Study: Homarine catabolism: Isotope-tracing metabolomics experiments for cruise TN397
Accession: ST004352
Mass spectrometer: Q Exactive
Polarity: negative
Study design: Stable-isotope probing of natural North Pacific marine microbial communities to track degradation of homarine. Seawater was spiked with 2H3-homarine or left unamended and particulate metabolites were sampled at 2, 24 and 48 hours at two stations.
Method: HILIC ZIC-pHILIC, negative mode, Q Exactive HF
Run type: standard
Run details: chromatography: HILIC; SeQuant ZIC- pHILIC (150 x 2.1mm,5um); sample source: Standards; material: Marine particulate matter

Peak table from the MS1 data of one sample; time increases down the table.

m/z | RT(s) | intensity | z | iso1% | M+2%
273.0768 | 32 | 6.4e4 | - | - | -
76.9869 | 34 | 3.0e5 | - | - | -
96.9764 | 34 | 5.6e4 | - | - | -
176.0825 | 35 | 4.9e4 | - | - | -
91.0389 | 36 | 5.7e4 | - | - | -
96.0445 | 36 | 5.0e4 | - | - | -
169.0513 | 36 | 4.7e4 | - | - | -
123.9838 | 36 | 4.2e4 | - | - | -
84.0192 | 37 | 1.6e5 | - | - | -
213.0889 | 37 | 1.1e5 | - | - | -
204.0887 | 37 | 6.6e4 | - | - | -
84.0444 | 37 | 6.3e4 | - | - | -
119.0352 | 37 | 4.5e4 | - | - | -
157.0115 | 38 | 5.0e4 | - | - | -
99.9247 | 39 | 5.0e4 | - | - | -
61.0045 | 40 | 6.9e4 | - | - | -
61.0272 | 42 | 1.2e5 | - | - | -
134.0589 | 42 | 4.4e4 | - | - | -
171.1021 | 43 | 4.1e4 | - | - | -
144.0559 | 43 | 1.8e5 | - | - | -
198.0782 | 43 | 1.6e5 | - | - | -
121.0591 | 43 | 7.9e4 | - | - | -
115.0291 | 43 | 7.9e4 | - | - | -
196.0626 | 43 | 7.6e4 | - | - | -
228.0888 | 43 | 7.1e4 | - | - | -
155.0355 | 43 | 7.0e4 | - | - | -
119.0354 | 43 | 6.8e4 | - | - | -
93.0276 | 43 | 6.7e4 | - | - | -
199.0735 | 43 | 5.9e4 | - | - | -
82.0287 | 44 | 5.1e5 | - | - | -
108.0193 | 44 | 2.1e5 | - | - | -
174.0779 | 44 | 1.3e5 | - | - | -
146.0352 | 44 | 1.2e5 | - | - | -
150.0301 | 44 | 7.4e4 | - | - | -
164.0458 | 44 | 6.5e4 | - | - | -
96.0444 | 44 | 5.3e4 | - | - | -
243.1000 | 44 | 4.8e4 | - | - | -
80.9157 | 44 | 4.1e4 | - | - | -
213.0738 | 45 | 1.2e5 | - | - | -
128.0344 | 45 | 6.7e4 | - | - | -
